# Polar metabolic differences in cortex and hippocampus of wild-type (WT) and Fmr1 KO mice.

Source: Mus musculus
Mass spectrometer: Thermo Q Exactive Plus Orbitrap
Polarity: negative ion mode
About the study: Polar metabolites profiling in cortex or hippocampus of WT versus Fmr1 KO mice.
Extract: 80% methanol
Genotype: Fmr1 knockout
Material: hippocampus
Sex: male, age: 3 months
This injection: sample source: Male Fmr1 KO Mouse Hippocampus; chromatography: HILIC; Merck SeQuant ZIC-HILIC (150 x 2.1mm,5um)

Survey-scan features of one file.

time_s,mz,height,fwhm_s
595,89.023,6.0e6,7
595,71.012,4.1e5,6
596,133.013,3.7e7,19
596,115.002,5.1e6,19
596,135.029,2.8e6,9
596,445.053,2.6e6,17
596,275.022,5.3e5,13
596,238.977,4.1e5,13
596,506.992,3.3e5,20
598,266.968,6.8e5,13
598,505.989,2.8e6,21
598,527.958,4.8e5,19
599,71.012,3.5e5,4
599,199.001,3.4e5,17
601,94.979,1.8e6,10
601,76.969,6.7e5,9
601,560.141,1.5e6,13
601,334.880,8.9e5,27
601,289.033,7.5e5,14
601,319.044,5.0e5,14
602,89.023,5.5e6,6
602,87.007,3.9e5,27
602,112.050,3.5e5,70
602,402.995,2.1e6,16
602,254.913,1.7e6,11
602,236.902,1.5e6,11
603,321.063,1.0e6,10
603,535.037,6.4e5,13
603,146.045,3.8e5,9
605,565.048,1.4e7,14
605,179.055,1.3e7,19
605,89.023,5.2e6,4
605,161.045,1.2e6,17
605,174.946,1.1e6,14
605,76.969,6.3e5,4
605,277.033,7.9e5,11
605,395.064,7.0e5,13
606,473.081,1.0e6,13
608,174.040,1.2e7,6
608,175.024,3.9e6,6
608,124.006,2.2e6,6
608,146.045,1.4e6,6
608,88.039,1.2e6,6
608,132.029,7.3e5,6
608,130.050,5.7e5,6
608,145.061,4.7e5,6
609,135.029,5.6e6,20
609,89.023,4.7e6,6
609,94.979,1.8e6,6
609,128.034,9.9e5,16
609,207.014,7.8e5,23
609,401.060,4.7e6,17
611,303.083,2.2e7,26
611,285.073,1.3e7,26
611,152.985,3.5e5,17
611,96.008,3.3e5,7
612,184.985,4.2e6,29
612,102.055,1.1e6,16
612,305.088,4.2e5,25
613,78.958,3.5e6,14
613,443.016,7.4e5,24
615,362.051,8.6e6,20
616,89.023,5.1e6,7
617,363.055,9.4e5,19
621,241.059,3.6e5,20
622,489.077,3.9e6,21
622,607.175,5.4e5,19
624,89.023,5.1e6,12
624,128.034,8.9e5,10
624,106.040,6.5e5,7
624,130.086,3.3e5,122
624,563.113,1.1e6,24
625,102.055,9.6e5,13
625,88.039,4.2e5,13
627,275.089,3.5e5,19
628,205.035,1.3e6,22
628,106.040,1.2e6,4
628,107.035,4.4e5,9
629,174.040,8.3e5,10
629,76.969,7.1e5,58
631,241.012,4.3e5,17
632,93.033,1.4e6,160
635,289.068,7.5e5,15
635,271.057,5.7e5,13
635,471.066,3.9e5,12
637,174.040,1.8e6,4
637,175.024,6.2e5,6
637,124.006,4.3e5,6
640,259.022,4.8e6,32
641,78.958,2.0e6,9
641,353.005,1.4e6,18
644,89.023,4.9e6,13
644,102.055,1.1e6,55
645,88.039,4.2e5,17
645,226.941,3.3e5,46
647,611.145,5.1e6,18
648,166.974,1.2e6,22
648,305.069,9.7e5,20
648,244.952,4.4e5,17
650,236.023,5.5e5,16
